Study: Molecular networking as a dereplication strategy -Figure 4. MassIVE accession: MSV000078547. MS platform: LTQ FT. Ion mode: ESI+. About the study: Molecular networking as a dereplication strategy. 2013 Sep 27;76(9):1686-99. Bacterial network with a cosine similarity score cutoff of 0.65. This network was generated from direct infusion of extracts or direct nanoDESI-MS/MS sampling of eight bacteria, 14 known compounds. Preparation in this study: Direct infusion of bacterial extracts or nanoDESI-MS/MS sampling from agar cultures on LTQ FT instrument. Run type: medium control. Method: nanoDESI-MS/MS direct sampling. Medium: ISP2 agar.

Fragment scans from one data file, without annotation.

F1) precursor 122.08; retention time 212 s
DOMINANT [> 33 %] at m/z 104.86, 103.88, 102.90, 94.09, 93.00, 74.94.
INTERMEDIATE [8–33 %] at m/z 101.87, 95.84, 94.97, 80.89, 79.93, 76.08, 74.00.
MINOR [≤ 8 %] at m/z 106.04, 78.93, 73.13.

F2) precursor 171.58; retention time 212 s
DOMINANT [> 33 %] at m/z 152.95.
INTERMEDIATE [8–33 %] at m/z 154.88, 153.84, 142.97, 127.99, 126.05, 124.85, 86.02, 72.08.
MINOR [≤ 8 %] at m/z 144.02, 140.98, 130.08, 100.05, 85.07.

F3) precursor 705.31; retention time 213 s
DOMINANT [> 33 %] at m/z 688.17, 687.26, 686.31.
INTERMEDIATE [8–33 %] at m/z 694.80, 689.18, 685.36, 675.97, 669.05, 662.07, 661.10, 660.11, 644.94, 591.07, 590.17, 588.67, 587.38, 586.30, 585.29, 575.05, 573.11, 572.09, 557.13, 542.99, 525.02, 524.00, 460.20, 451.52, 444.16, 363.04, 361.96.
MINOR [≤ 8 %] at m/z 670.10, 668.30, 640.93, 574.04, 559.12, 452.34.

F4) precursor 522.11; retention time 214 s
DOMINANT [> 33 %] at m/z 511.98, 504.14, 503.13.
INTERMEDIATE [8–33 %] at m/z 512.96, 506.14, 505.15, 486.86, 486.18, 485.07, 479.11, 405.06, 404.08, 394.03, 393.07, 392.15, 391.04, 390.08, 375.08, 357.08, 279.01, 179.88, 178.83, 177.86.
MINOR [≤ 8 %] at m/z 476.91, 468.20, 455.52, 423.14, 410.08, 409.04, 407.17, 402.96, 365.08, 356.08, 324.95, 294.21, 276.18.

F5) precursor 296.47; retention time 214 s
DOMINANT [> 33 %] at m/z 278.01, 236.88, 104.00.
INTERMEDIATE [8–33 %] at m/z 278.99, 276.97, 135.97.
MINOR [≤ 8 %] at m/z 286.58, 280.06, 266.94, 250.99, 250.05, 249.05, 182.95, 181.99, 165.94, 129.94, 128.97.

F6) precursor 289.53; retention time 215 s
DOMINANT [> 33 %] at m/z 271.08, 175.03.
INTERMEDIATE [8–33 %] at m/z 272.05, 270.04, 253.05, 229.07, 157.99, 157.01.
MINOR [≤ 8 %] at m/z 254.06, 176.05, 160.94, 156.04.

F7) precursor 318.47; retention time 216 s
DOMINANT [> 33 %] at m/z 301.05, 300.05, 228.97, 204.97.
INTERMEDIATE [8–33 %] at m/z 308.79, 299.05, 281.98, 274.14, 272.03, 227.99, 213.07, 203.99, 200.97, 187.00, 185.94, 158.00, 147.96, 146.98, 129.97, 128.98.
MINOR [≤ 8 %] at m/z 308.07, 302.09, 282.98, 275.05, 273.04, 259.04, 256.04, 242.98, 242.09, 202.94, 199.02, 189.09, 187.94, 184.98, 171.05, 137.91.

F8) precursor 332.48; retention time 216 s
DOMINANT [> 33 %] at m/z 315.05, 314.08, 313.07, 243.03, 215.06, 202.91, 198.93, 128.99.
INTERMEDIATE [8–33 %] at m/z 322.90, 316.06, 296.04, 288.08, 287.05, 242.00, 227.00, 214.11, 212.98, 210.98, 200.95, 200.00, 174.95, 166.99, 165.96, 146.94, 132.02, 129.93, 117.97.
MINOR [≤ 8 %] at m/z 322.00, 288.98, 271.96, 240.29, 227.95, 218.10, 211.98, 204.04, 197.00.

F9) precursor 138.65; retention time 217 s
DOMINANT [> 33 %] at m/z 129.45, 120.93, 120.01, 93.92.
INTERMEDIATE [8–33 %] at m/z 122.11, 115.00, 110.92, 109.95, 95.07, 81.17, 71.99.
MINOR [≤ 8 %] at m/z 128.65, 124.41, 109.09, 96.05.

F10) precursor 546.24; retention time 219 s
DOMINANT [> 33 %] at m/z 528.20, 527.22, 364.98.
INTERMEDIATE [8–33 %] at m/z 535.96, 529.20, 417.11, 414.07, 399.13, 365.99.
MINOR [≤ 8 %] at m/z 537.00, 510.14, 501.11, 416.02, 415.03, 413.03, 400.20, 398.06, 203.01.

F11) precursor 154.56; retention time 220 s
DOMINANT [> 33 %] at m/z 137.88, 135.89.
INTERMEDIATE [8–33 %] at m/z 136.88, 126.97, 125.97, 110.01.
MINOR [≤ 8 %] at m/z 111.93, 84.00.

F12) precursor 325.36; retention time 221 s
DOMINANT [> 33 %] at m/z 315.13, 308.01, 307.04, 306.05, 162.95.
INTERMEDIATE [8–33 %] at m/z 316.38, 315.65, 309.14, 296.01, 290.15, 288.90, 288.15, 281.02, 280.02, 278.99, 278.07, 270.85, 264.97, 254.03, 250.94, 237.15, 234.99, 228.96, 226.86, 226.04, 212.96, 211.92, 211.03, 206.94, 194.98, 166.03, 155.96, 144.94, 127.00.
MINOR [≤ 8 %] at m/z 225.09, 162.12.

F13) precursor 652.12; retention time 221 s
DOMINANT [> 33 %] at m/z 635.24, 634.18, 633.13.
INTERMEDIATE [8–33 %] at m/z 642.14, 636.28, 616.25, 615.00, 609.13, 608.10, 591.11, 570.29, 539.91, 538.17, 537.09, 536.12, 525.16, 522.02, 521.10, 520.05, 519.03, 514.52, 509.14, 506.27, 505.10, 504.17, 501.05, 471.10, 406.98, 324.74, 310.13.
MINOR [≤ 8 %] at m/z 607.10, 535.11, 524.15, 522.96, 480.81, 409.15.

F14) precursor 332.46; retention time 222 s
DOMINANT [> 33 %] at m/z 315.03, 314.00, 313.04, 243.01, 214.95, 202.94, 198.93, 129.01.
INTERMEDIATE [8–33 %] at m/z 323.29, 322.35, 315.99, 296.08, 288.06, 287.08, 242.07, 226.95, 218.04, 212.98, 201.09, 199.88, 174.97, 166.00, 146.99, 129.93, 117.99.
MINOR [≤ 8 %] at m/z 289.06, 284.89, 270.95, 241.07, 240.18, 228.18, 214.06, 210.98, 204.03, 167.07, 148.07.

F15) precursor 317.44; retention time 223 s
DOMINANT [> 33 %] at m/z 300.02, 298.99, 298.04, 228.02, 204.95, 146.95, 128.99.
INTERMEDIATE [8–33 %] at m/z 308.78, 308.15, 307.37, 301.04, 282.07, 280.08, 274.14, 271.97, 270.96, 259.04, 257.13, 242.13, 226.96, 203.93, 202.97, 198.96, 196.96, 195.98, 187.96, 186.89, 186.04, 184.96, 169.93, 158.01, 136.97, 130.01.
MINOR [≤ 8 %] at m/z 273.01, 229.07, 115.94.

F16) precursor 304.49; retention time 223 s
DOMINANT [> 33 %] at m/z 287.00, 286.03, 285.04, 204.97, 175.01.
INTERMEDIATE [8–33 %] at m/z 288.02, 260.03, 244.99, 243.99, 204.02, 146.91, 128.98.
MINOR [≤ 8 %] at m/z 294.95, 268.02, 267.07, 262.14, 260.98, 258.96, 257.07, 228.90, 228.00, 214.95, 213.98, 213.09, 206.04, 198.88, 175.98, 157.07, 156.00, 130.02, 110.01.

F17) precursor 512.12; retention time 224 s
DOMINANT [> 33 %] at m/z 365.01.
INTERMEDIATE [8–33 %] at m/z 502.92, 501.90, 495.08, 494.17, 493.15, 397.16, 396.12, 382.95.
MINOR [≤ 8 %] at m/z 496.13, 468.21, 467.18, 451.87, 399.04, 398.13, 395.05, 392.10, 382.13, 381.09, 380.01, 379.09, 365.99, 347.01.

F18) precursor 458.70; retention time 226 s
DOMINANT [> 33 %] at m/z 398.21.
INTERMEDIATE [8–33 %] at m/z 399.23, 380.19, 245.03.
MINOR [≤ 8 %] at m/z 441.14, 440.19, 400.21, 381.25.

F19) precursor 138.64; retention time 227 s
DOMINANT [> 33 %] at m/z 129.43, 121.02, 119.97, 93.92.
INTERMEDIATE [8–33 %] at m/z 110.96, 109.84, 96.96, 96.00, 71.96.
MINOR [≤ 8 %] at m/z 122.01, 114.68, 114.16, 108.86, 95.01, 93.06, 82.08, 80.98, 68.95.

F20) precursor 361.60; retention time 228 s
DOMINANT [> 33 %] at m/z 344.06, 343.03.
INTERMEDIATE [8–33 %] at m/z 351.43, 345.10, 342.08, 326.09, 325.09, 317.01, 271.98, 271.17, 246.99, 246.04, 243.00, 241.92, 232.94, 229.97, 229.03, 228.00, 226.98, 214.02, 212.92, 175.16, 156.91, 147.04, 129.02.
MINOR [≤ 8 %] at m/z 352.16, 302.17, 244.04, 232.01, 230.91, 215.06, 205.08, 186.00, 180.95, 148.04, 130.05.

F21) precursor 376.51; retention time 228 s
DOMINANT [> 33 %] at m/z 359.06, 358.11, 357.10, 242.99.
INTERMEDIATE [8–33 %] at m/z 367.37, 366.14, 345.08, 340.11, 331.04, 270.07, 262.06, 260.97, 260.10, 258.02, 256.04, 247.00, 245.99, 245.01, 244.01, 229.99, 228.99, 228.03, 214.05, 204.99, 174.96, 148.06, 146.99, 128.94.
MINOR [≤ 8 %] at m/z 360.03, 341.00, 339.07, 315.25, 242.02, 215.94, 157.00, 129.89.

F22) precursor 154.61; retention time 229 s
DOMINANT [> 33 %] at m/z 137.85, 135.95.
INTERMEDIATE [8–33 %] at m/z 136.88, 125.94, 109.91.
MINOR [≤ 8 %] at m/z 126.87, 111.98.

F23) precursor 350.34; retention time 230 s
DOMINANT [> 33 %] at m/z 331.99, 331.01, 289.96.
INTERMEDIATE [8–33 %] at m/z 341.68, 340.95, 333.18, 314.00, 306.06, 305.06, 304.12, 303.04, 288.94, 288.00, 260.07, 259.08, 237.13, 234.03, 232.11, 230.00, 220.95, 187.91, 187.05, 184.93.
MINOR [≤ 8 %] at m/z 340.18, 323.29, 307.04, 293.47, 287.10, 262.13, 261.12, 251.05, 234.98, 233.03, 231.13, 203.00, 147.07.

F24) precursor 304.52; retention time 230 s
DOMINANT [> 33 %] at m/z 287.02, 286.02, 285.09, 244.97, 204.97, 175.00.
INTERMEDIATE [8–33 %] at m/z 288.00, 268.01, 258.99, 244.00, 157.02, 147.93, 146.96, 128.99.
MINOR [≤ 8 %] at m/z 296.21, 295.42, 294.44, 268.94, 262.06, 261.08, 260.03, 257.94, 257.17, 246.12, 229.03, 214.90, 213.03, 205.96, 204.02, 198.89, 176.06, 129.98.

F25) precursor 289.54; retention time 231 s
DOMINANT [> 33 %] at m/z 272.03, 271.06, 175.00.
INTERMEDIATE [8–33 %] at m/z 270.08, 253.03, 229.05, 157.98, 156.99.
MINOR [≤ 8 %] at m/z 273.12, 242.91, 176.02, 160.98, 156.00.

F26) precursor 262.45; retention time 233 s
DOMINANT [> 33 %] at m/z 244.97, 244.06, 243.03, 147.98, 129.94, 128.98, 115.92.
INTERMEDIATE [8–33 %] at m/z 246.07, 216.96, 165.98, 148.99, 131.96, 119.94, 85.96.
MINOR [≤ 8 %] at m/z 227.02, 225.91, 216.01, 149.87, 147.06, 132.95, 117.95.

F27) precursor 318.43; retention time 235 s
DOMINANT [> 33 %] at m/z 301.02, 299.99, 228.94, 204.96, 147.00.
INTERMEDIATE [8–33 %] at m/z 309.21, 302.06, 299.01, 282.05, 274.03, 273.01, 272.02, 228.03, 213.09, 203.97, 200.96, 186.94, 157.96, 149.95, 147.93, 131.95, 129.97, 128.96.
MINOR [≤ 8 %] at m/z 309.84, 283.15, 258.99, 243.04, 242.12, 205.96, 202.91, 199.08, 189.01, 187.94, 185.99, 170.95, 138.02.

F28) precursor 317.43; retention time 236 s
DOMINANT [> 33 %] at m/z 300.01, 299.06, 298.06, 228.01, 204.98, 146.99, 128.99.
INTERMEDIATE [8–33 %] at m/z 308.33, 307.64, 300.99, 282.01, 274.06, 272.01, 271.04, 242.00, 229.12, 227.04, 204.00, 203.09, 198.99, 197.03, 195.99, 186.05, 184.95, 169.90, 158.03, 136.89, 129.95.
MINOR [≤ 8 %] at m/z 307.10, 259.01, 257.00, 202.07, 200.13, 187.98, 186.96, 148.02.

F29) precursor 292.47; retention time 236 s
DOMINANT [> 33 %] at m/z 174.95, 117.96.
INTERMEDIATE [8–33 %] at m/z 274.97, 273.96, 273.03.
MINOR [≤ 8 %] at m/z 282.82, 247.06, 246.04, 205.01, 177.96, 159.02.

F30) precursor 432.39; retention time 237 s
DOMINANT [> 33 %] at m/z 415.13, 414.12, 413.10.
INTERMEDIATE [8–33 %] at m/z 423.91, 422.45, 416.15, 396.11, 395.15, 389.25, 387.17, 386.59, 364.95, 324.90, 311.11, 303.00, 301.00, 300.05, 286.08, 285.04, 283.94, 263.00, 228.13, 204.91, 204.00.
MINOR [≤ 8 %] at m/z 397.11, 388.20, 317.99, 315.05, 314.00, 304.15, 299.02, 245.09, 243.05, 229.98, 229.05, 202.98.

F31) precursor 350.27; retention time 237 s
DOMINANT [> 33 %] at m/z 333.02, 332.06, 331.04.
INTERMEDIATE [8–33 %] at m/z 341.19, 340.40, 313.97, 306.97, 306.09, 305.15, 302.87, 290.97, 290.04, 288.89, 287.97, 274.94, 259.06, 252.97, 242.99, 234.04, 232.02, 230.94, 230.04, 229.03, 221.03, 202.90, 187.02, 169.91.
MINOR [≤ 8 %] at m/z 320.98, 312.95, 304.17, 236.10, 218.05, 169.11, 146.94, 138.09, 129.99.

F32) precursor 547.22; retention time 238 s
DOMINANT [> 33 %] at m/z 529.17, 204.99, 187.97.
INTERMEDIATE [8–33 %] at m/z 537.02, 530.11, 528.10, 415.14, 400.19, 399.11, 366.98, 365.99, 364.98.
MINOR [≤ 8 %] at m/z 531.25, 511.10, 432.06, 430.15, 429.12, 417.14, 416.15, 414.24, 286.02.

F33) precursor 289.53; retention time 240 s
DOMINANT [> 33 %] at m/z 271.08, 175.00.
INTERMEDIATE [8–33 %] at m/z 272.05, 270.10, 253.08, 229.01, 157.01.
MINOR [≤ 8 %] at m/z 273.07, 228.05, 176.03, 158.00, 156.11, 139.96.

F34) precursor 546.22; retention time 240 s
DOMINANT [> 33 %] at m/z 528.17, 365.98, 365.00.
INTERMEDIATE [8–33 %] at m/z 529.23, 527.21, 415.06, 414.03, 399.13.
MINOR [≤ 8 %] at m/z 536.66, 535.83, 510.18, 503.22, 502.18, 432.16, 431.09, 429.24, 417.11, 416.06, 413.00, 400.15, 398.18, 374.31, 304.15, 285.96, 203.20.

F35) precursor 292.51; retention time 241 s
DOMINANT [> 33 %] at m/z 175.01, 117.95.
INTERMEDIATE [8–33 %] at m/z 275.02, 274.00.
MINOR [≤ 8 %] at m/z 282.43, 273.01, 205.08.

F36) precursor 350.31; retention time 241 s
DOMINANT [> 33 %] at m/z 332.05, 331.04, 289.92.
INTERMEDIATE [8–33 %] at m/z 341.14, 333.08, 313.87, 306.08, 305.11, 289.00, 288.02, 259.88, 231.88, 230.00, 186.97, 184.99.
MINOR [≤ 8 %] at m/z 341.91, 340.10, 334.15, 328.09, 304.10, 292.94, 260.96, 258.97, 253.28, 237.07, 236.14, 235.09, 233.98, 228.96, 217.17, 203.02, 201.03, 189.04, 188.05, 170.03, 136.98.

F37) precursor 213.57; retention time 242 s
DOMINANT [> 33 %] at m/z 195.89, 194.96, 115.95.
INTERMEDIATE [8–33 %] at m/z 184.99, 168.96, 166.96, 122.97, 69.96.
MINOR [≤ 8 %] at m/z 196.88, 170.00, 167.96, 152.95, 142.07, 138.02, 110.00, 83.95.

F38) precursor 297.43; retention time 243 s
DOMINANT [> 33 %] at m/z 279.04, 135.97.
INTERMEDIATE [8–33 %] at m/z 280.02, 278.02, 251.02, 165.97, 163.00, 105.03, 103.99.
MINOR [≤ 8 %] at m/z 288.14, 287.61, 280.98, 253.96, 253.00, 250.02, 237.91, 236.85, 168.97.

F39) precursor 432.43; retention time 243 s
DOMINANT [> 33 %] at m/z 415.10, 414.08, 413.12.
INTERMEDIATE [8–33 %] at m/z 422.85, 395.98, 324.88, 301.01, 286.04, 285.03, 261.05, 258.04.
MINOR [≤ 8 %] at m/z 423.76, 422.08, 416.08, 397.15, 395.03, 388.22, 387.15, 365.13, 343.06, 319.01, 317.05, 314.95, 311.11, 304.15, 303.07, 300.03, 263.09, 260.13, 252.08, 251.08, 245.95, 229.06, 228.05, 203.98, 128.98.

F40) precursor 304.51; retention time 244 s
DOMINANT [> 33 %] at m/z 287.01, 286.00, 285.00, 204.95, 175.06.
INTERMEDIATE [8–33 %] at m/z 294.41, 288.02, 258.89, 245.00, 244.04, 214.99, 147.04, 128.95.
MINOR [≤ 8 %] at m/z 295.36, 268.01, 261.96, 261.05, 260.07, 258.07, 213.98, 213.02, 205.95, 203.99, 176.09, 157.97, 157.03, 148.01, 129.94.
